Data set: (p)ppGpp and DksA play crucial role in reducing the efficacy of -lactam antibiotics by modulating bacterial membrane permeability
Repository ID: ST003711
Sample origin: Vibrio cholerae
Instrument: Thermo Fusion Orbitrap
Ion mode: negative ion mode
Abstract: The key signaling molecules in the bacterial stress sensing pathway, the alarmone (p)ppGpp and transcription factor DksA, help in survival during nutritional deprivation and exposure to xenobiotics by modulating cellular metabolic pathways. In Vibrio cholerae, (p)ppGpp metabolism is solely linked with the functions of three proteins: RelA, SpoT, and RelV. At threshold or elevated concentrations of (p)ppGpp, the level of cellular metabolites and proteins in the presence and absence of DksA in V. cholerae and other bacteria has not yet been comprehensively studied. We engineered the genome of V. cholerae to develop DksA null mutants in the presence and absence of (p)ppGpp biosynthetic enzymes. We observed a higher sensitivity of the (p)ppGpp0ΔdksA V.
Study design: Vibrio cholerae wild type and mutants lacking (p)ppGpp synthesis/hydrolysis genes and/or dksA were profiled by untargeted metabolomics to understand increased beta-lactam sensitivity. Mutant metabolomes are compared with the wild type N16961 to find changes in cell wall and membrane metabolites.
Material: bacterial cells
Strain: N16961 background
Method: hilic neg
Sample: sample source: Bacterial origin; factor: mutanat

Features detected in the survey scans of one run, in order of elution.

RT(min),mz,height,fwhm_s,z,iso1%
2.03,986.991,1.1e4,23,-,-
2.03,951.242,1.1e4,25,-,-
2.03,700.313,9.4e3,21,-,-
2.03,544.492,8.5e3,7,-,-
2.09,137.035,1.8e4,60,-,-
2.09,834.512,1.3e4,18,-,-
2.09,988.323,9.6e3,7,-,-
2.09,893.006,8.0e3,11,-,-
2.12,365.247,4.7e4,23,1,20
2.12,700.978,1.4e4,37,-,-
2.12,769.332,1.3e4,48,-,-
2.12,804.669,1.3e4,27,-,-
2.12,395.275,1.3e4,21,-,-
2.15,265.148,4.9e4,20,-,-
2.15,393.278,3.5e4,23,-,-
2.15,764.007,1.9e4,62,-,-
2.15,483.320,1.4e4,59,-,-
2.15,842.240,1.3e4,44,-,-
2.18,659.332,4.2e4,59,-,-
2.18,675.668,2.8e4,57,-,-
2.18,837.757,2.6e4,57,-,-
2.18,871.345,2.3e4,41,-,-
2.18,695.000,1.6e4,52,-,-
2.18,842.985,1.4e4,32,-,-
2.21,411.983,4.6e4,59,-,-
2.21,481.323,3.5e4,34,-,-
2.21,802.005,3.2e4,52,-,-
2.21,658.000,3.2e4,60,-,-
2.21,641.664,2.6e4,55,-,-
2.21,473.218,2.4e4,12,-,-
2.21,983.343,2.1e4,21,-,-
2.21,943.347,2.0e4,43,-,-
2.21,698.662,2.0e4,46,-,-
2.21,513.996,1.9e4,64,-,-
2.21,428.985,1.9e4,52,-,-
2.21,927.011,1.8e4,66,-,-
2.21,478.660,1.6e4,18,-,-
2.21,821.004,1.5e4,59,-,-
2.21,549.997,1.4e4,41,-,-
2.21,876.671,1.2e4,27,-,-
2.21,942.682,1.1e4,50,-,-
2.21,950.244,1.1e4,39,-,-
2.21,519.321,1.1e4,9,-,-
2.21,312.172,1.0e4,14,-,-
2.21,982.344,9.1e3,25,-,-
2.21,644.327,8.4e3,12,-,-
2.24,677.000,4.5e4,60,-,-
2.24,834.678,3.5e4,59,-,-
2.24,785.669,3.5e4,28,-,-
2.24,490.490,3.2e4,55,-,-
2.24,481.989,3.2e4,48,-,-
2.24,942.016,2.4e4,60,-,-
2.24,640.999,2.4e4,55,-,-
2.24,800.008,1.9e4,55,-,-
2.24,606.329,1.9e4,53,-,-
2.24,943.764,1.9e4,53,-,-
2.24,732.666,1.6e4,36,-,-
2.24,733.331,1.3e4,23,-,-
2.24,981.012,1.3e4,59,-,-
2.24,410.652,1.2e4,28,-,-
2.24,904.261,1.2e4,23,-,-
2.24,151.061,9.9e3,16,-,-
2.24,622.665,9.4e3,37,-,-
2.24,850.758,9.2e3,14,-,-
2.24,447.985,8.9e3,9,-,-
2.27,945.012,5.6e4,59,-,-
2.27,766.004,3.8e4,59,-,-
2.27,766.670,3.2e4,59,-,-
2.27,786.335,2.6e4,48,-,-
2.27,843.239,1.8e4,39,-,-
2.27,424.247,1.7e4,11,-,-
2.27,787.666,1.4e4,30,-,-
2.27,728.006,1.3e4,36,-,-
2.27,674.337,1.3e4,37,-,-
2.27,919.010,1.2e4,25,-,-
2.27,841.742,1.1e4,12,-,-
2.27,596.496,1.1e4,36,-,-
2.27,917.011,1.1e4,36,2,167
2.27,439.483,1.0e4,41,-,-
2.30,717.472,4.7e4,12,1,40
2.30,748.336,2.0e4,60,-,-
2.30,927.677,2.0e4,57,-,-
2.30,979.682,1.2e4,50,-,-
2.30,929.265,1.2e4,20,-,-
2.33,839.255,1.9e4,59,-,-
2.33,944.762,1.7e4,57,-,-
2.33,749.002,1.6e4,60,-,-
2.33,840.337,1.2e4,46,-,-
2.33,361.075,1.1e4,32,-,-
2.33,942.766,1.0e4,16,-,-
2.36,946.010,5.1e4,60,-,-
2.36,980.680,4.9e4,62,-,-
2.36,982.011,4.4e4,60,-,-
2.36,730.003,3.5e4,60,-,-
2.36,874.008,3.0e4,43,-,-
2.36,676.334,3.0e4,60,-,-
2.36,872.011,2.9e4,50,-,-
2.36,678.997,2.7e4,59,-,-
2.36,782.341,2.6e4,57,-,-
2.36,729.337,2.1e4,62,-,-
2.36,127.017,1.9e4,14,-,-
2.36,728.671,1.8e4,53,-,-
2.36,639.667,1.6e4,57,-,-
2.36,661.995,1.6e4,59,-,-
2.36,749.667,1.5e4,44,-,-
2.36,543.493,1.4e4,46,-,-
2.36,818.342,1.3e4,62,-,-
2.36,843.738,1.2e4,50,-,-
2.36,849.761,1.2e4,12,-,-
2.36,170.024,9.8e3,14,-,-
2.39,981.346,4.5e4,62,-,-
2.39,551.994,3.4e4,55,-,-
2.39,872.676,3.3e4,59,-,-
2.39,932.260,2.5e4,44,-,-
2.39,803.337,2.4e4,55,-,-
2.39,463.655,2.3e4,64,-,-
2.39,276.480,2.1e4,57,-,-
2.39,587.995,2.0e4,60,-,-
2.39,925.014,1.8e4,59,-,-
2.39,877.759,1.8e4,62,-,-
2.39,696.332,1.7e4,59,-,-
2.39,928.342,1.6e4,57,-,-
2.39,643.661,1.4e4,59,-,-
2.39,505.967,1.3e4,14,-,-
2.39,589.992,1.2e4,34,-,-
2.39,699.327,1.0e4,48,-,-
2.39,171.043,9.9e3,14,-,-
2.39,166.835,7.9e3,16,-,-
2.42,659.998,3.4e4,60,-,-
2.42,765.339,3.2e4,57,-,-
2.42,445.322,3.1e4,52,-,-
2.42,362.069,2.7e4,37,-,-
2.42,605.663,1.9e4,48,-,-
2.42,675.003,1.8e4,60,-,-
2.42,514.661,1.8e4,55,-,-
2.42,496.328,1.5e4,60,-,-
2.42,570.993,1.4e4,59,-,-
2.42,443.325,1.2e4,21,-,-
2.42,763.341,9.5e3,53,-,-
2.42,893.507,7.8e3,9,-,-
2.45,732.000,2.5e4,59,-,-
2.45,837.258,2.2e4,53,-,-
2.45,837.674,2.1e4,60,-,-
2.45,604.997,2.0e4,60,-,-
2.45,781.675,1.9e4,50,-,-
2.45,981.679,1.4e4,48,-,-
2.45,747.005,1.3e4,20,-,-
2.45,946.758,1.1e4,57,-,-
2.45,841.502,9.8e3,7,-,-
2.45,338.949,7.8e3,16,-,-
2.48,943.014,4.6e4,59,2,110
2.48,835.011,3.9e4,59,3,140
2.48,677.665,3.7e4,36,-,-
2.48,982.677,3.3e4,57,-,-
2.48,768.001,3.2e4,28,-,-
2.48,692.005,2.8e4,52,-,-
2.48,841.335,2.4e4,34,-,-
2.48,842.740,2.1e4,44,-,-
2.48,930.763,1.9e4,53,-,-
2.48,877.260,1.8e4,53,-,-
2.48,586.664,1.5e4,57,-,-
2.48,924.348,1.4e4,39,-,-
2.48,984.009,1.3e4,50,-,-
2.48,903.261,8.8e3,20,-,-
2.51,838.256,2.1e4,64,2,105
2.51,929.009,2.0e4,36,-,-
2.51,945.344,1.8e4,52,-,-
2.51,878.258,1.7e4,55,2,75
2.51,243.062,1.5e4,21,-,-
2.51,876.671,1.4e4,16,-,-
2.51,876.260,1.3e4,34,-,-
2.51,696.997,1.2e4,53,-,-
2.51,624.662,1.1e4,44,-,-
2.54,978.018,3.1e4,59,1,38
2.54,553.991,2.3e4,43,-,-
2.54,384.483,2.1e4,55,-,-
2.54,787.000,1.9e4,55,-,-
2.54,891.010,1.6e4,62,2,113
2.54,92.025,1.2e4,14,-,-
2.54,943.265,1.2e4,60,-,-
2.54,680.328,1.0e4,20,-,-
2.57,515.993,5.6e4,59,-,-
2.57,327.486,5.1e4,41,-,-
2.57,500.322,4.9e4,50,-,-
2.57,246.982,4.6e4,44,-,-
2.57,382.486,4.4e4,21,-,-
2.57,383.485,4.2e4,48,-,-
2.57,461.991,4.1e4,57,-,-
2.57,299.986,4.0e4,44,-,-
2.57,436.488,3.6e4,57,-,-
2.57,91.967,3.6e4,50,-,-
2.57,435.489,3.5e4,43,-,-
2.57,275.481,3.5e4,30,-,-
2.57,491.488,3.1e4,55,-,-
2.57,358.980,3.0e4,52,-,-
2.57,110.917,2.9e4,44,-,-
2.57,466.984,2.8e4,50,-,-
2.57,305.977,2.8e4,48,-,-
2.57,445.988,2.7e4,52,-,-
2.57,426.988,2.5e4,55,-,-
